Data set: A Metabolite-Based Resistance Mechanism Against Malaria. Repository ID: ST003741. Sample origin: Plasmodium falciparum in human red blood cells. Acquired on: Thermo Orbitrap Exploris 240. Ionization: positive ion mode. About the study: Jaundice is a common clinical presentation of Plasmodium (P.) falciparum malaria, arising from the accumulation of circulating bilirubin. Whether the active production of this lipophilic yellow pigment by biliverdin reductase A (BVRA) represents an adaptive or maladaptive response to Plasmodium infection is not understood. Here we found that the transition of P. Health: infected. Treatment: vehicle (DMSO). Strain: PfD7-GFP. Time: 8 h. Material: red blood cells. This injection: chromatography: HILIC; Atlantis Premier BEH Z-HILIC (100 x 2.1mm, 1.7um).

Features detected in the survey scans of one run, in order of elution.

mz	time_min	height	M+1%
190.1434	5.79	9.6e4	-
195.1224	5.80	3.0e5	-
164.1278	5.83	2.7e5	-
72.0806	5.83	1.0e5	-
178.0859	5.83	7.2e4	-
374.2140	5.83	6.6e4	-
194.1172	5.85	2.3e5	-
261.1805	5.85	1.3e5	-
187.1155	5.85	6.2e4	-
520.2505	5.88	4.3e5	25
356.1150	5.88	4.3e5	15
118.0831	5.90	4.1e5	-
382.1901	5.90	5.9e4	-
455.2217	5.91	2.0e5	24
636.3339	5.91	8.2e4	-
186.1121	5.93	5.1e5	-
303.1910	5.93	3.9e5	17
164.1278	5.93	3.2e5	9
233.0783	5.93	6.1e4	-
471.1956	5.94	2.0e5	22
118.0682	5.94	7.8e4	-
146.0921	5.96	4.0e5	-
118.1032	5.96	7.9e4	-
146.1649	5.97	3.0e5	-
194.1172	5.97	2.8e5	-
188.1278	5.97	2.7e5	-
733.2542	5.97	9.5e4	52
158.0399	5.97	7.3e4	-
184.1329	5.99	3.0e5	-
140.0679	5.99	1.7e5	-
171.0760	5.99	6.7e4	-
316.1490	5.99	5.9e4	-
162.1234	6.01	4.9e5	-
146.0921	6.01	4.4e5	-
433.2397	6.01	2.0e5	-
346.2330	6.01	1.5e5	-
631.3144	6.01	8.1e4	-
415.0778	6.01	5.9e4	-
669.2704	6.02	2.5e5	28
317.1581	6.02	1.5e5	-
355.1138	6.02	1.0e5	-
118.1034	6.02	8.9e4	-
111.0915	6.04	5.0e5	-
653.2965	6.04	3.9e5	27
257.1468	6.04	1.3e5	-
372.0805	6.04	1.1e5	-
508.0021	6.04	7.6e4	-
184.1329	6.05	3.6e5	13
119.0830	6.05	3.1e5	6
79.0210	6.05	3.1e5	-
184.0900	6.05	7.3e4	-
358.2331	6.07	1.4e5	22
273.1207	6.07	7.5e4	-
263.2438	6.07	5.9e4	-
177.1424	6.08	1.4e5	-
465.2118	6.08	1.0e5	-
302.1494	6.08	6.4e4	-
118.0901	6.10	2.9e5	-
215.1387	6.10	1.9e5	11
118.0911	6.10	1.4e5	-
118.0691	6.10	1.1e5	-
118.1050	6.10	6.4e4	-
118.0889	6.11	4.6e5	-
184.9852	6.11	2.8e5	-
118.1035	6.11	8.9e4	-
118.0686	6.13	5.8e4	-
184.9852	6.17	2.8e5	-
375.2094	6.17	6.6e4	-
383.1378	6.19	2.3e5	17
60.0555	6.21	4.5e5	-
114.0660	6.21	2.5e5	-
162.0758	6.22	1.1e5	-
614.2709	6.24	2.0e5	31
61.0525	6.24	6.3e4	-
109.0631	6.24	6.1e4	-
104.0526	6.25	1.1e5	-
241.1479	6.25	7.8e4	-
158.0677	6.25	7.5e4	-
61.0588	6.25	6.2e4	-
133.0316	6.27	2.3e5	6
203.2227	6.27	1.4e5	12
138.0484	6.27	9.4e4	-
227.1170	6.27	7.2e4	-
146.1649	6.28	5.2e5	8
79.0210	6.28	2.9e5	-
389.3118	6.28	1.1e5	19
155.0685	6.28	8.2e4	-
72.0806	6.30	1.5e5	-
145.1333	6.30	6.9e4	-
241.1462	6.31	7.0e4	-
150.1122	6.33	1.1e5	-
243.0599	6.33	8.0e4	-
174.1122	6.34	6.2e4	-
476.2496	6.45	4.5e5	24
189.1312	6.45	4.5e5	4
166.0860	6.45	1.3e5	-
251.0693	6.47	4.9e5	10
195.1225	6.47	2.8e5	-
223.0306	6.47	9.6e4	-
146.1213	6.48	1.9e5	-
